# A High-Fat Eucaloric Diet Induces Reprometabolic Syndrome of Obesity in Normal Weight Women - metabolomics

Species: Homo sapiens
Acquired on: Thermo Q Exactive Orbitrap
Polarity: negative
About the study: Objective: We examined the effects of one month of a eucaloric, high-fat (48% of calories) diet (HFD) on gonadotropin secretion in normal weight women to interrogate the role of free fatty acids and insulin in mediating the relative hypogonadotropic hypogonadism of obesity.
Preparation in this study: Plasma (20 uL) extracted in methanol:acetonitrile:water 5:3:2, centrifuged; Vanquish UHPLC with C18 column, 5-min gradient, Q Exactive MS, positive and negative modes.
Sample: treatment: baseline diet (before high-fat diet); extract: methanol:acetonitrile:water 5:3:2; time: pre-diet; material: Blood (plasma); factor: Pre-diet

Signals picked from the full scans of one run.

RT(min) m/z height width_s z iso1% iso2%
1.81 232.966 4.0e4 8 - - -
1.81 269.176 3.7e4 2 - - -
1.81 271.192 3.2e4 2 - - -
1.81 201.149 4.0e5 3 1 12 -
1.81 447.135 1.8e5 2 - - -
1.81 227.165 1.6e5 3 - - -
1.81 229.181 1.1e5 2 - - -
1.81 469.172 1.1e5 3 - - -
1.81 419.169 1.0e5 1 - - -
1.81 122.024 5.6e4 9 - - -
1.82 171.138 3.3e5 3 1 13 -
1.82 93.000 1.5e5 16 - - -
1.82 241.181 1.2e5 4 - - -
1.82 412.967 1.1e5 2 - - -
1.82 161.063 1.1e5 5 - - -
1.82 108.055 1.0e5 8 - - -
1.82 165.077 8.9e4 7 - - -
1.82 197.190 8.4e4 2 - - -
1.82 303.200 7.9e4 2 - - -
1.82 198.078 6.9e4 3 - - -
1.82 164.082 6.0e4 9 - - -
1.82 107.037 5.7e4 5 - - -
1.82 328.162 5.6e4 3 - - -
1.82 549.268 5.3e4 2 - - -
1.82 161.082 5.1e4 5 - - -
1.82 98.043 5.1e4 8 - - -
1.82 225.186 3.8e4 2 - - -
1.82 92.032 3.8e4 7 - - -
1.82 114.055 3.4e4 3 - - -
1.82 237.116 1.6e5 4 - - -
1.82 241.057 1.2e5 3 - - -
1.82 217.062 9.4e4 2 - - -
1.82 196.901 5.6e4 9 - - -
1.82 185.082 5.5e4 6 - - -
1.82 624.315 5.0e4 2 - - -
1.83 383.987 1.5e5 2 - - -
1.83 385.984 8.7e4 2 - - -
1.83 211.206 6.0e4 2 - - -
1.83 272.884 5.8e4 8 - - -
1.83 116.079 4.5e4 10 - - -
